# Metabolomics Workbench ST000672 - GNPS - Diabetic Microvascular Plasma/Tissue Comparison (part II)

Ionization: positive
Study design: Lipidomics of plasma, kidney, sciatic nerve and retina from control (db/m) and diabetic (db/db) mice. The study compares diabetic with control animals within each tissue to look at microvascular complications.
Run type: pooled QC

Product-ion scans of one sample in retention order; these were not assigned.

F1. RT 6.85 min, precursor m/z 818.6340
184.073:13 633.580:9 677.549:31 760.584:100

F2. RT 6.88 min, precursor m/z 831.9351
184.073:94 368.199:13 603.531:49 708.501:9 744.541:26 786.592:22 786.615:16 788.441:13 788.469:26 810.605:100 811.614:92 811.659:10 812.626:26 828.595:8

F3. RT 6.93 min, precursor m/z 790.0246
124.998:5 184.073:100 185.076:38 186.078:26 187.082:5 605.549:21 649.516:16 747.491:9 769.565:4 787.090:4

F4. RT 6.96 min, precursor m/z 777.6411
184.073:46 364.262:16 365.266:13 385.273:38 386.277:45 392.292:24 393.296:19 413.304:29 414.308:38 636.542:55 759.552:6 768.554:6 769.560:7 777.638:100

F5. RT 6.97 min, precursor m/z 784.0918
184.074:100 185.077:7 579.511:6 600.502:16 601.509:6 628.545:8 724.494:31 725.490:8 734.573:12 735.575:7 756.550:16 760.595:10 764.454:6 782.579:6

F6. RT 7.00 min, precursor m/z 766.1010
184.073:73 185.084:12 341.301:10 362.310:10 388.295:14 577.519:17 580.537:54 581.544:13 604.554:35 624.510:77 624.547:27 625.478:13 625.512:100 651.536:82

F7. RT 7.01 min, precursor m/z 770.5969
341.306:5 342.309:6 343.311:4 627.534:11 628.537:17 629.541:100

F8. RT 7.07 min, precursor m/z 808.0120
184.073:82 185.075:13 665.550:5 666.554:100 720.584:4 749.510:4 749.584:14 760.582:6 760.605:4 761.598:4 782.583:6 786.614:10 787.605:13 788.623:7

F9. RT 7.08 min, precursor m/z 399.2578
57.071:7 59.065:5 98.984:7 199.067:18 199.081:9 256.950:7 256.963:23 256.973:18 279.051:15 295.191:11 299.158:62 299.172:11 338.970:100 381.331:17

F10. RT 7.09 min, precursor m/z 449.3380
59.063:58 350.341:6 449.337:100

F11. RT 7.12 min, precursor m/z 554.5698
252.268:3 253.271:4 264.268:27 265.272:44 266.276:24 282.278:4 283.283:6 284.286:4 506.520:3 518.519:12 534.523:4 536.531:100

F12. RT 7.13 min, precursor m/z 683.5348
132.139:100 143.086:4 187.151:4 311.232:5 337.270:18 338.273:17 367.198:12 386.275:5 503.197:5 534.532:10 648.473:4 648.510:14 666.522:33 683.537:100
